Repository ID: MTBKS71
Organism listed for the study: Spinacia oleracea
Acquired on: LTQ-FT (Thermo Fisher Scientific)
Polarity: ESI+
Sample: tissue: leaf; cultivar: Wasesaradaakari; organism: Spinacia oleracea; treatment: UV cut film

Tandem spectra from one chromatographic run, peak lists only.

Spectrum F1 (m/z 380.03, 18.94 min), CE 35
over 50% at m/z 312.02.
15 to 50% at m/z 311.15.
up to 15% at m/z 310.00.

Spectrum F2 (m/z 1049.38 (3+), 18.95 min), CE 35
over 50% at m/z 1027.59.
15 to 50% at m/z 1021.86; 1018.49; 1015.31; 1024.06; 994.65.
up to 15% at m/z 1014.44; 995.43; 1017.61; 969.72; 1436.04; 1490.84; 1016.73; 1491.69; 1000.64; 1460.17; 987.95; 1012.58; 988.98; 1378.51; 973.67; 1019.45; 985.71; 996.78; 1436.96; 1001.46; 1459.04; 991.57.

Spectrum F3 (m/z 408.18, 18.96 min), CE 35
over 50% at m/z 279.10.
15 to 50% at m/z 262.02; 161.99.
up to 15% at m/z 333.22; 159.15; 390.12; 176.03; 144.09; 244.08.

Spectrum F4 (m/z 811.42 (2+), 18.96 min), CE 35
over 50% at m/z 736.63; 680.07.
15 to 50% at m/z 666.06; 1164.44; 722.60; 737.43.
up to 15% at m/z 1165.44; 788.43; 680.92; 793.22; 1221.46; 1222.48; 1065.34; 1066.46; 787.72; 727.66; 994.44; 1166.38; 308.24; 794.11; 723.46; 666.88; 1223.44; 995.52; 728.42; 671.18; 456.18; 1136.55.

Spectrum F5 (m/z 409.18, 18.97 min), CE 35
over 50% at m/z 279.09.
15 to 50% at m/z 262.03; 162.11.
up to 15% at m/z 280.18; 333.16; 263.13; 390.12; 159.19; 176.02; 244.22.

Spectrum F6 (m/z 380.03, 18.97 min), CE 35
over 50% at m/z 311.94.
15 to 50% at m/z 311.12.
up to 15% at m/z 310.10.

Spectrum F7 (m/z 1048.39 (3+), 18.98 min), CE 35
over 50% at m/z 1027.33; 1017.73; 1023.72; 1028.02.
15 to 50% at m/z 1021.20; 994.25; 1024.69; 1014.89; 1016.06; 1021.91; 1002.41; 1435.85; 992.84; 1491.32; 988.46; 985.12; 972.89; 1014.12; 967.99; 986.11; 998.99.
up to 15% at m/z 1012.29; 1011.24; 1406.48; 975.68; 1436.75; 1327.41; 1490.41.

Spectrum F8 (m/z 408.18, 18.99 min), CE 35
over 50% at m/z 279.02.
15 to 50% at m/z 262.08; 162.16.
up to 15% at m/z 333.11; 390.14; 159.08; 176.04; 144.06; 244.21.

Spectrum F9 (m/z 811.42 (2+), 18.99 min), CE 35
over 50% at m/z 736.96; 680.10; 736.22.
15 to 50% at m/z 666.13; 1165.49; 1164.38; 722.62; 788.07; 680.95.
up to 15% at m/z 1221.48; 1222.41; 793.56; 1065.43; 1066.44; 723.44; 788.93; 728.15; 994.36; 671.36; 1166.54; 667.01; 727.44; 1223.42; 995.35; 308.27; 1067.42; 737.90; 780.34.

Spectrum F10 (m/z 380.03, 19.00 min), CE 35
over 50% at m/z 311.97.
15 to 50% at m/z 311.09.
up to 15% at m/z 310.14.

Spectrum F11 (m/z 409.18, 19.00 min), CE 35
over 50% at m/z 279.08.
15 to 50% at m/z 261.95; 280.11; 162.09.
up to 15% at m/z 263.01; 333.12; 163.07; 390.13; 334.14; 159.07; 176.00; 391.11.

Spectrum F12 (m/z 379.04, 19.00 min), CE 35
over 50% at m/z 310.97; 310.01.

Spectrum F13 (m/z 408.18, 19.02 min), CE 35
over 50% at m/z 279.05.
15 to 50% at m/z 262.03; 162.15.
up to 15% at m/z 333.19; 260.14; 159.15; 390.03; 259.11; 176.08; 244.20; 144.10.

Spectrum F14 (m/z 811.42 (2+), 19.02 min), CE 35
over 50% at m/z 736.56.
15 to 50% at m/z 680.43; 679.71; 737.40; 1164.44; 722.58; 666.49; 1165.48.
up to 15% at m/z 665.83; 1221.48; 793.06; 788.55; 1065.37; 787.78; 1222.51; 1066.46; 727.60; 1166.40; 994.39; 308.28; 793.93; 723.41; 728.49; 995.43; 1223.58; 657.49; 681.43; 780.09.

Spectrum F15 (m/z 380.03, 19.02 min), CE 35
over 50% at m/z 311.96.
15 to 50% at m/z 311.00.
up to 15% at m/z 309.98.

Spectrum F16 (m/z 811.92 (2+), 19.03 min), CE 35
over 50% at m/z 736.74; 737.55; 680.19.
15 to 50% at m/z 680.97; 723.01; 666.56; 1165.45.
up to 15% at m/z 788.98; 1166.43; 1164.44; 1222.50; 788.25; 793.58; 728.10; 1066.38; 1223.48; 1221.51; 1067.45; 794.47; 1065.42; 995.36; 667.43; 665.75; 672.02; 723.87; 308.17; 1167.56; 1224.47.

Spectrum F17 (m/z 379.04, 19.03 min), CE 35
over 50% at m/z 311.03; 309.99.

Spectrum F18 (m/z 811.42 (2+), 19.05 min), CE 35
over 50% at m/z 737.02; 680.11; 736.31.
15 to 50% at m/z 666.09; 1165.43; 722.68; 788.20; 680.82; 1164.41; 1222.42; 793.67.
up to 15% at m/z 1221.51; 788.94; 723.45; 1066.47; 995.37; 667.08; 1065.39; 1223.50; 728.27; 727.63; 1166.57; 737.92; 994.28; 780.48; 794.55; 681.56; 456.22.

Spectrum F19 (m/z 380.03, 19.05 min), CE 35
over 50% at m/z 311.97.
15 to 50% at m/z 311.07.
up to 15% at m/z 310.01.

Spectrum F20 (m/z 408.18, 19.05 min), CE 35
over 50% at m/z 279.08.
15 to 50% at m/z 262.17; 162.10; 261.35.
up to 15% at m/z 333.17; 260.16; 259.08; 390.20; 389.28; 144.12; 159.08; 244.07.

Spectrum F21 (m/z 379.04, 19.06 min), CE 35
over 50% at m/z 310.98; 309.98.

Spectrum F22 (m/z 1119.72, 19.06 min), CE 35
over 50% at m/z 776.97; 942.63; 815.13; 678.26.

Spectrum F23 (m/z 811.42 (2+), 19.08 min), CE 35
over 50% at m/z 736.96; 680.42; 736.24.
15 to 50% at m/z 679.75; 666.02; 1164.41; 1165.39; 723.02; 788.52; 1222.50.
up to 15% at m/z 1221.46; 1065.52; 1066.42; 787.80; 722.32; 1166.42; 666.97; 727.70; 794.08; 737.92; 793.29; 994.37; 671.73; 728.50; 1067.56; 681.42; 995.53; 308.22.

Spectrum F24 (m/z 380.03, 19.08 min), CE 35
over 50% at m/z 311.95.
15 to 50% at m/z 311.24.
up to 15% at m/z 310.15.

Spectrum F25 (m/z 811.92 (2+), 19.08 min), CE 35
over 50% at m/z 680.45; 736.75; 737.55.
15 to 50% at m/z 723.01; 1165.51; 666.21; 788.60; 1166.50; 666.90.
up to 15% at m/z 1066.45; 1164.48; 1222.49; 793.65; 681.46; 1223.48; 728.23; 1067.50; 794.51; 1065.35; 1221.61; 723.98; 789.45; 308.15; 995.43; 1167.36; 994.50; 996.42; 714.55.

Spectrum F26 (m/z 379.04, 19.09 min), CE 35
over 50% at m/z 310.95.
15 to 50% at m/z 309.97.

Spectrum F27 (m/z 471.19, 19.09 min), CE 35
over 50% at m/z 223.18.
15 to 50% at m/z 453.15; 205.20.
up to 15% at m/z 434.99; 461.58; 265.25; 313.20; 331.10; 385.08; 183.12; 309.16; 427.21; 436.59; 165.09; 462.29; 417.32; 147.20; 409.06; 230.94; 440.43; 407.84; 308.19; 359.19; 357.06; 454.13; 349.08; 289.19; 391.35.

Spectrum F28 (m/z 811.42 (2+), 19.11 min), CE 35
over 50% at m/z 736.60; 680.09.
15 to 50% at m/z 737.39; 666.48; 1165.39; 1164.47; 723.06.
up to 15% at m/z 680.99; 1222.50; 788.62; 1221.47; 665.75; 787.87; 722.32; 793.92; 1066.46; 727.71; 1065.33; 793.04; 1166.45; 728.63; 994.42; 1223.43; 995.36; 308.21; 421.17; 439.14; 780.39.

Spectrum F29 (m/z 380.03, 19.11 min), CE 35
over 50% at m/z 311.96.
15 to 50% at m/z 310.99.
up to 15% at m/z 309.97.

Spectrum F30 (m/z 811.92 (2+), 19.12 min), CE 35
over 50% at m/z 737.41; 736.68; 680.92; 680.17.
15 to 50% at m/z 1165.47; 788.63; 666.97; 1166.47; 666.11; 723.51; 1222.52.
up to 15% at m/z 794.01; 722.69; 1066.45; 1164.50; 1223.50; 1065.38; 728.57; 1221.52; 995.47; 308.23; 1067.39; 994.34; 996.46; 793.31; 682.20; 1167.50; 727.74.

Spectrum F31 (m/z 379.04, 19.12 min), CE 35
over 50% at m/z 310.92; 309.99.

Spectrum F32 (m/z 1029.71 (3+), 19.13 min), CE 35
over 50% at m/z 1008.29.
15 to 50% at m/z 969.34; 975.67; 1462.25; 974.99; 1002.66; 1398.69; 954.10; 1012.08; 992.92.
up to 15% at m/z 996.75; 1350.14; 951.96; 973.11; 1349.19; 981.49; 1000.96; 999.16; 1317.60; 1430.30; 1463.24; 1453.88; 963.54; 966.88; 960.98; 1460.00; 1459.30; 1407.11.

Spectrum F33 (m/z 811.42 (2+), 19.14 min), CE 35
over 50% at m/z 736.64; 680.13.
15 to 50% at m/z 737.39; 666.49; 1165.49; 1164.53; 680.95; 1222.43; 722.69.
up to 15% at m/z 788.23; 1066.46; 794.03; 727.99; 788.86; 1221.49; 723.43; 1166.53; 793.17; 1065.35; 665.76; 1223.41; 995.41; 1067.46; 994.40; 308.11; 729.06; 671.17; 657.68.

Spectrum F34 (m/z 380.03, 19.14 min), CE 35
over 50% at m/z 311.98.
15 to 50% at m/z 311.23.
up to 15% at m/z 310.15.

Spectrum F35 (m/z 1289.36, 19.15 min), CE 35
over 50% at m/z 719.35.

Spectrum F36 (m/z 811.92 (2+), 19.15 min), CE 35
over 50% at m/z 736.99; 680.44.
15 to 50% at m/z 1165.46.
up to 15% at m/z 737.93; 666.23; 722.73; 788.58; 723.60; 1222.46; 666.98; 1166.46; 1164.58; 681.36; 1066.39; 728.15; 793.58; 1223.47; 995.36; 1067.45; 794.34; 308.24; 1221.56; 1065.30; 789.33; 671.56; 994.29; 1167.47; 996.40.

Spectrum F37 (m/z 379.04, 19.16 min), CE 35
over 50% at m/z 310.93; 309.98.

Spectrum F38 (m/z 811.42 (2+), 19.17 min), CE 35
over 50% at m/z 736.98; 680.08.
15 to 50% at m/z 736.26; 666.08; 1164.48; 1165.48; 722.62; 788.44; 681.01.
up to 15% at m/z 1222.46; 1065.39; 1221.40; 787.79; 793.13; 1066.38; 666.94; 723.52; 1166.46; 793.96; 308.24; 728.17; 1223.55; 727.45; 994.43; 780.31; 995.45; 671.42; 1137.54.

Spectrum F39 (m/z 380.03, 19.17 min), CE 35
over 50% at m/z 311.94.
15 to 50% at m/z 311.01.
up to 15% at m/z 310.05.

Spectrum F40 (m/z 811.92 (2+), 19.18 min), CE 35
over 50% at m/z 736.94.
15 to 50% at m/z 680.19; 680.94; 1165.47; 666.21; 788.51.
up to 15% at m/z 722.81; 737.93; 1222.52; 723.54; 667.01; 1166.50; 793.65; 1066.39; 1164.41; 728.10; 1223.53; 1065.37; 1221.49; 995.41; 1067.41; 729.04; 308.27; 794.50; 789.39; 994.42; 780.64; 1167.45.

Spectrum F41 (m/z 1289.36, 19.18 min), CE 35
over 50% at m/z 467.21.

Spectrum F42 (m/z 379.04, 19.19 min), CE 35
over 50% at m/z 310.93.
15 to 50% at m/z 309.97.

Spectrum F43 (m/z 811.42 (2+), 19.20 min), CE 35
over 50% at m/z 737.01; 680.07; 736.27.
15 to 50% at m/z 666.05; 788.13; 722.64; 1164.55; 680.93; 1165.49.
up to 15% at m/z 1221.51; 1222.50; 727.83; 1065.47; 793.85; 788.93; 1066.42; 995.46; 1166.55; 994.43; 723.51; 792.94; 1223.40; 308.24; 666.96; 1067.45; 780.28; 737.93; 671.38.

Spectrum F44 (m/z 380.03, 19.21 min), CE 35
over 50% at m/z 311.93.
15 to 50% at m/z 310.96.
up to 15% at m/z 310.02.

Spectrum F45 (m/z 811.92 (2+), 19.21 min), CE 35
over 50% at m/z 736.80; 680.21.
15 to 50% at m/z 680.97; 737.50; 723.01; 1165.46; 666.14.
up to 15% at m/z 789.02; 788.24; 1222.52; 1166.48; 666.96; 1164.54; 728.07; 793.57; 1223.51; 1066.43; 1065.41; 1221.53; 1067.43; 794.44; 995.42; 308.32; 728.82; 657.99; 994.41; 671.63; 996.43.

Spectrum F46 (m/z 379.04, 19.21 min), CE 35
over 50% at m/z 310.94; 310.01.

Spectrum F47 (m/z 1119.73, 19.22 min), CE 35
over 50% at m/z 1003.11; 1016.29; 1061.12; 1006.55; 1000.97; 1032.15.
15 to 50% at m/z 939.37; 656.38; 590.42; 806.10.

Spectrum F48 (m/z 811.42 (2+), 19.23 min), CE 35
over 50% at m/z 736.65; 680.10.
15 to 50% at m/z 666.04; 737.46; 1165.47; 722.63; 681.02; 788.11; 1164.45.
up to 15% at m/z 1222.41; 793.44; 1066.43; 1221.47; 1065.39; 723.38; 667.00; 727.63; 788.89; 1166.46; 994.39; 995.48; 1223.42; 671.03; 308.23; 728.57; 456.39; 779.98; 794.52.

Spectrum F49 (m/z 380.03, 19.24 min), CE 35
over 50% at m/z 311.95.
15 to 50% at m/z 311.06.
up to 15% at m/z 310.08.

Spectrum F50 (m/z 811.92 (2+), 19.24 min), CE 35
over 50% at m/z 680.40; 736.68; 737.41.
15 to 50% at m/z 788.49; 666.18; 1165.45; 723.05.
up to 15% at m/z 1166.41; 1222.42; 666.98; 1164.59; 1066.31; 793.55; 681.32; 1223.46; 1067.46; 995.38; 1065.34; 1221.42; 727.87; 308.24; 728.53; 1167.40; 789.42; 794.35; 994.37; 723.99; 738.45.

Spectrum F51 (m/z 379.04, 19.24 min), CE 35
over 50% at m/z 310.98; 310.00.
